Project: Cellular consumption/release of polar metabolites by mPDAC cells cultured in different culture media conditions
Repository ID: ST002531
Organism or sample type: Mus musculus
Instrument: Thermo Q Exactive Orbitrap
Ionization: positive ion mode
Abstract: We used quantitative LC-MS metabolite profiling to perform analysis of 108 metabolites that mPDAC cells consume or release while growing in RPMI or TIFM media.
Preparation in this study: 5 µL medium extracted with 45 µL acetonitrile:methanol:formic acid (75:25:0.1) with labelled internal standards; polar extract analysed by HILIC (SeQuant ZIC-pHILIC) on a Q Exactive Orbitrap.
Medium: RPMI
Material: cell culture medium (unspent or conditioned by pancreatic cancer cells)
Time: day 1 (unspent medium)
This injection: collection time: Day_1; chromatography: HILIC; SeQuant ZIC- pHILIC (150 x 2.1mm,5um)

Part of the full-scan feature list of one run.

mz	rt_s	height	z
315.159	411	2.3e5	-
150.071	411	2.2e5	-
133.027	411	2.0e5	-
553.898	411	1.6e5	-
409.188	411	1.5e5	-
229.200	411	1.4e5	-
143.074	411	1.3e5	-
394.353	411	1.2e5	-
383.219	411	9.6e4	-
239.148	411	9.0e4	-
224.306	411	8.0e4	-
82.048	411	7.4e4	-
138.049	413	2.8e5	-
206.114	413	2.1e5	-
662.512	413	1.6e5	-
159.554	413	1.6e5	-
161.097	413	1.4e5	-
226.181	413	1.3e5	-
416.186	413	1.2e5	-
240.171	413	9.0e4	-
98.794	413	8.6e4	-
191.085	414	5.9e5	-
361.147	414	4.4e5	-
166.108	414	3.3e5	-
239.107	414	2.4e5	-
134.031	414	2.1e5	-
205.107	414	1.8e5	-
487.394	414	1.6e5	-
227.080	414	1.5e5	-
149.024	414	1.2e5	-
245.150	414	1.2e5	-
109.124	414	9.3e4	-
100.076	414	7.0e4	-
85.176	414	6.7e4	-
82.647	414	6.5e4	-
388.190	415	4.0e5	-
199.108	415	3.5e5	-
102.055	415	2.6e5	-
74.024	415	2.3e5	-
638.220	415	2.1e5	-
157.072	415	1.6e5	-
356.372	415	1.2e5	-
87.027	415	9.9e4	-
302.148	415	9.7e4	-
301.950	415	8.4e4	-
90.037	415	8.0e4	-
443.230	415	7.9e4	-
261.146	415	7.7e4	-
156.139	415	7.5e4	-
283.166	415	7.2e4	-
74.097	416	5.7e5	-
151.056	416	4.8e5	-
170.061	416	3.2e5	-
216.135	416	2.8e5	-
150.074	416	2.1e5	-
249.062	416	2.0e5	-
212.085	416	1.9e5	-
424.010	416	9.2e4	-
88.810	416	7.9e4	-
136.097	416	7.4e4	-
150.075	417	3.4e5	-
150.081	417	2.2e5	-
150.038	417	2.2e5	-
384.323	417	2.0e5	-
228.036	417	1.8e5	-
74.024	417	1.8e5	-
367.236	417	8.8e4	-
117.058	417	7.4e4	-
138.039	417	7.2e4	-
115.123	417	6.2e4	-
159.092	419	6.1e5	-
150.078	419	3.8e5	-
150.069	419	3.6e5	-
206.095	419	1.8e5	-
205.109	419	1.5e5	-
198.088	419	1.3e5	-
350.414	419	1.1e5	-
482.406	419	1.0e5	-
208.128	419	9.4e4	-
361.214	419	8.8e4	-
354.337	419	8.7e4	-
208.134	419	8.5e4	-
210.113	419	8.5e4	-
200.129	419	8.1e4	-
174.149	419	7.3e4	-
341.046	419	6.6e4	-
144.081	420	4.6e5	1
130.066	420	2.1e5	-
246.124	420	1.8e5	-
90.092	420	1.8e5	-
150.031	420	1.4e5	-
138.055	420	1.3e5	-
335.106	420	9.9e4	-
235.081	420	6.9e4	-
107.608	420	4.5e4	-
342.203	421	1.2e5	-
118.065	421	1.1e5	-
188.062	421	9.1e4	-
419.316	421	7.8e4	-
138.049	422	1.7e5	-
